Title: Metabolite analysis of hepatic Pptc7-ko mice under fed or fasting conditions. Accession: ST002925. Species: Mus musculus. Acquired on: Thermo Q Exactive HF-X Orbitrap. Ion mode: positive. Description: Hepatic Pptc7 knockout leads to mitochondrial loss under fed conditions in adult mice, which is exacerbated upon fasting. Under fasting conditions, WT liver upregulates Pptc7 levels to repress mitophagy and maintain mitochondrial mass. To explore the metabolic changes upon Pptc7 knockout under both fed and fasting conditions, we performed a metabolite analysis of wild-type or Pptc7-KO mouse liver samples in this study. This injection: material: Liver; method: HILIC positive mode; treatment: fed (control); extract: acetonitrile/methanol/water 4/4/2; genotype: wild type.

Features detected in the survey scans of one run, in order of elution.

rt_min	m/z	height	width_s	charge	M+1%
22.63	90.0919	5.8e5	54	-	-
22.63	125.0711	5.7e5	41	-	-
22.63	116.0709	3.0e5	81	-	-
22.66	104.1075	9.9e5	7	-	-
22.66	166.0975	4.3e5	14	-	-
22.67	86.0970	7.4e5	12	1	8
22.67	120.9665	7.0e5	4	-	-
22.69	158.0964	2.2e5	52	-	-
22.74	111.0920	6.1e5	75	-	-
22.79	104.1074	9.8e5	15	-	-
22.81	192.9445	1.5e6	38	-	-
22.82	362.8994	7.4e5	14	-	-
22.82	230.1400	3.3e5	58	-	-
22.82	438.3789	3.2e5	63	-	-
22.82	695.4994	2.3e5	45	-	-
22.82	139.1311	2.3e5	58	-	-
22.82	195.1228	2.1e5	66	-	-
22.83	181.0284	6.9e5	44	1	10
22.83	799.5115	4.9e5	47	-	-
22.83	270.2427	4.6e5	45	-	-
22.83	272.2583	2.7e5	61	-	-
22.83	394.8475	2.3e5	56	-	-
22.84	139.9147	1.3e6	52	-	-
22.84	277.9219	1.1e6	16	-	-
22.84	120.9665	9.2e5	18	-	-
22.84	722.5091	9.1e5	45	1	28
22.84	293.8958	8.4e5	58	-	-
22.84	165.0509	4.5e5	18	-	-
22.84	224.8922	3.8e5	53	-	-
22.84	482.4053	3.4e5	64	-	-
22.84	205.9438	3.4e5	61	-	-
22.84	190.0199	3.0e5	58	-	-
22.84	570.4578	2.5e5	63	-	-
22.84	141.9129	2.1e5	51	-	-
22.89	86.0970	7.8e5	19	-	-
22.89	378.8734	5.4e5	35	-	-
22.96	146.9803	8.6e5	49	-	-
22.96	90.0919	4.8e5	4	-	-
22.97	721.5069	1.9e6	45	-	-
22.97	208.9183	9.2e5	58	-	-
